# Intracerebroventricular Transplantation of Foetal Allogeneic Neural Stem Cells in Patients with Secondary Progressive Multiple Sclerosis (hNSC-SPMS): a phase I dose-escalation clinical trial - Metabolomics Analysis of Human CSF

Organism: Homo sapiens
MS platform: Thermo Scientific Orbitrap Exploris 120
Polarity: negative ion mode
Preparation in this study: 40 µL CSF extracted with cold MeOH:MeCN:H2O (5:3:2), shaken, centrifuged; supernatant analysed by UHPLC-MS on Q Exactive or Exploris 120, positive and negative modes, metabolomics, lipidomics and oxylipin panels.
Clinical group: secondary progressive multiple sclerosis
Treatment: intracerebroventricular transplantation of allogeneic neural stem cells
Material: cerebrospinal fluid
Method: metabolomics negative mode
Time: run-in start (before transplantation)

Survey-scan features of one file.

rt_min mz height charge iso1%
0.83 416.8993 5.2e5 - -
0.83 173.1044 5.0e5 1 9
0.83 334.8962 4.6e5 - -
0.83 400.8679 4.1e5 - -
0.83 244.9058 2.2e5 - -
0.83 474.8837 2.1e5 - -
0.83 378.9223 2.1e5 - -
0.83 392.8806 2.1e5 - -
0.83 256.9268 2.0e5 - -
0.83 506.8322 2.0e5 - -
0.83 296.9193 1.8e5 - -
0.83 440.8604 1.8e5 - -
0.83 444.8942 1.7e5 - -
0.83 776.8028 1.1e5 - -
0.83 362.8911 1.0e5 - -
0.83 734.7348 9.2e4 - -
0.83 840.7558 8.8e4 - -
0.83 416.8419 8.1e4 - -
0.83 492.9069 6.8e4 - -
0.83 840.6996 6.7e4 - -
0.83 408.8548 6.5e4 - -
0.83 162.9601 1.2e6 - -
0.83 310.9350 1.2e6 - -
0.83 228.9318 9.5e5 - -
0.83 244.9631 4.7e5 - -
0.83 190.9550 4.3e5 - -
0.83 286.9164 3.8e5 - -
0.83 326.9090 2.8e5 - -
0.83 294.9036 2.2e5 - -
0.83 604.8093 1.2e5 - -
0.83 450.8966 9.9e4 - -
0.83 264.9263 9.3e4 - -
0.83 230.9475 8.5e4 - -
0.83 354.9037 7.7e4 - -
0.84 220.9446 4.2e5 - -
0.84 268.9244 3.7e5 - -
0.84 262.9293 2.4e5 - -
0.84 180.9262 2.4e5 - -
0.84 304.9399 1.8e5 - -
0.84 328.9012 1.6e5 - -
0.84 206.9499 1.5e5 - -
0.84 410.9039 1.3e5 - -
0.84 140.9782 1.3e5 - -
0.84 344.9323 1.3e5 - -
0.84 178.9340 1.3e5 - -
0.84 312.9142 1.2e5 - -
0.84 368.8935 1.2e5 - -
0.84 220.9187 8.4e4 - -
0.84 288.9320 7.9e4 - -
0.84 182.9232 7.6e4 - -
0.84 180.9521 6.8e4 - -
0.84 222.9368 3.9e5 - -
0.84 188.9393 3.8e5 - -
0.84 218.9499 7.9e4 - -
0.84 456.8343 6.7e4 - -
0.84 198.9626 6.5e4 - -
0.85 122.9676 2.3e5 - -
0.85 224.9338 1.3e5 - -
0.85 246.8979 9.9e4 - -
0.85 76.9590 6.7e4 - -
0.85 184.9680 9.0e4 - -
0.85 166.9574 8.3e4 - -
0.86 74.9619 1.8e5 - -
0.86 290.9450 6.7e4 - -
0.87 156.9650 9.0e4 - -
0.88 151.0262 2.7e5 - -
0.88 262.0697 2.0e5 - -
0.88 202.0486 1.2e5 - -
0.88 284.0516 8.2e4 - -
0.89 243.0623 7.3e5 1 11
0.89 279.0390 2.3e5 - -
0.89 135.0313 8.8e4 - -
0.89 281.0360 7.6e4 - -
0.89 134.0473 6.6e4 - -
0.89 115.0401 1.3e5 - -
0.89 252.0830 7.0e4 - -
0.90 212.0904 3.1e5 1 9
0.90 170.0799 1.7e5 - -
0.90 135.8948 7.9e4 - -
0.90 198.0748 7.1e4 - -
0.90 188.0460 7.0e4 - -
0.90 241.0121 6.3e4 - -
0.91 136.8917 2.3e5 - -
0.91 134.8947 6.5e5 - -
0.91 91.0221 1.6e5 - -
0.92 96.9697 1.6e5 - -
0.93 195.9059 8.6e4 - -
0.93 121.0296 7.7e4 - -
0.95 194.9059 5.1e5 - -
0.96 204.9706 2.8e5 - -
0.97 93.0207 1.1e5 - -
0.98 93.0207 1.0e5 - -
0.99 193.9631 1.1e5 - -
1.00 93.0207 1.0e5 - -
1.02 312.8229 7.5e4 - -
1.02 126.9647 5.1e5 - -
1.03 93.0207 1.0e5 - -
1.05 159.0150 2.2e5 1 5
1.05 136.8917 1.6e5 - -
1.06 129.0558 4.0e5 1 7
1.06 96.9601 2.0e5 - -
1.06 109.0408 7.1e4 - -
1.07 92.9280 1.2e5 - -
1.08 94.9251 8.5e4 - -
1.10 120.0316 2.2e5 - -
1.10 93.0207 1.0e5 - -
1.12 92.9281 1.3e5 - -
1.13 96.9601 1.9e5 - -
1.14 93.0207 1.1e5 - -
1.17 68.0142 1.6e5 - -
1.17 86.0248 1.1e5 - -
1.18 94.9806 1.2e5 - -
1.18 165.0751 9.6e4 - -
1.19 96.9601 1.8e5 - -
1.19 116.9725 1.6e5 - -
1.20 164.0718 9.0e5 - -
1.21 174.9547 9.8e4 - -
1.22 114.9341 1.1e5 - -
1.24 75.0088 2.1e5 - -
1.24 241.0180 6.4e4 - -
1.26 116.9725 1.4e5 - -
1.26 176.9811 9.9e4 - -
1.26 335.9748 8.6e4 - -
1.27 120.0316 2.1e5 - -
1.27 161.0126 7.4e4 - -
1.28 126.9647 5.0e5 - -
1.29 334.9770 7.4e4 - -
1.31 144.9993 8.4e4 - -
1.31 287.0110 1.1e5 - -
1.32 165.8374 7.7e4 - -
1.33 117.0044 6.7e4 - -
1.33 159.0150 4.6e5 - -
1.33 236.9923 2.8e5 - -
1.33 301.0267 1.7e5 - -
1.33 343.0372 1.3e5 - -
1.33 163.8404 8.2e4 - -
1.34 117.9287 2.6e5 - -
1.34 97.0408 8.5e4 - -
1.34 83.0251 4.6e5 - -
1.34 75.0088 2.1e5 - -
1.34 68.0142 1.5e5 - -
1.35 115.0514 1.0e5 - -
1.35 126.9647 4.9e5 - -
1.35 112.9864 8.5e4 - -
1.35 329.0216 8.0e4 - -
1.36 189.0074 2.9e5 - -
1.36 172.9942 2.7e5 - -
1.36 203.0295 1.7e5 - -
1.36 98.0248 2.0e5 - -
1.36 91.0221 1.2e5 - -
1.38 103.0401 2.1e5 - -
1.39 124.0404 6.8e4 - -
1.40 120.0316 2.2e5 - -
1.42 222.9767 9.4e4 - -
1.43 184.0102 9.0e4 1 11
1.43 113.0357 7.1e4 - -
1.44 120.0316 2.2e5 1 5
1.46 93.0207 1.2e5 - -
1.46 94.9806 1.1e5 - -
1.46 126.9647 4.8e5 - -
1.47 172.9942 2.4e5 - -
1.47 98.0248 1.8e5 - -
1.51 172.9942 2.3e5 - -
1.51 161.0456 2.0e5 - -
1.51 271.9405 6.8e4 - -
1.54 161.0456 2.1e5 - -
1.55 98.0248 1.9e5 - -
1.55 91.0221 1.0e5 - -
1.58 96.9601 1.4e5 - -
1.59 160.9769 6.4e4 - -
1.60 117.9287 2.1e5 - -
1.60 98.0248 1.7e5 - -
1.63 126.9647 4.8e5 - -
1.64 116.9725 1.1e5 - -
1.64 174.9925 2.0e5 - -
1.64 98.0248 1.7e5 - -
1.64 170.8333 8.1e4 - -
1.65 126.9647 4.7e5 - -
1.67 126.9647 5.1e5 - -
1.67 98.0248 1.8e5 - -
1.68 120.0316 2.2e5 - -
1.69 75.0088 1.8e5 - -
1.69 120.0316 2.2e5 - -
1.71 120.0316 2.0e5 - -
1.71 188.0133 1.2e5 - -
1.73 254.9973 9.0e4 - -
1.73 285.0262 8.2e4 - -
1.73 134.0473 7.7e4 - -
1.74 269.0130 2.6e5 - -
1.74 161.0456 2.2e5 - -
1.74 172.9942 3.2e5 - -
1.74 199.0071 6.8e4 - -
1.74 359.0147 1.3e5 1 16
1.74 344.9990 7.8e4 - -
1.75 283.0287 4.6e5 1 11
1.75 241.0830 1.4e5 - -
1.75 247.1187 1.1e5 - -
1.75 284.9906 9.9e4 - -
1.75 163.0252 7.1e4 - -
1.76 202.0289 3.2e5 - -
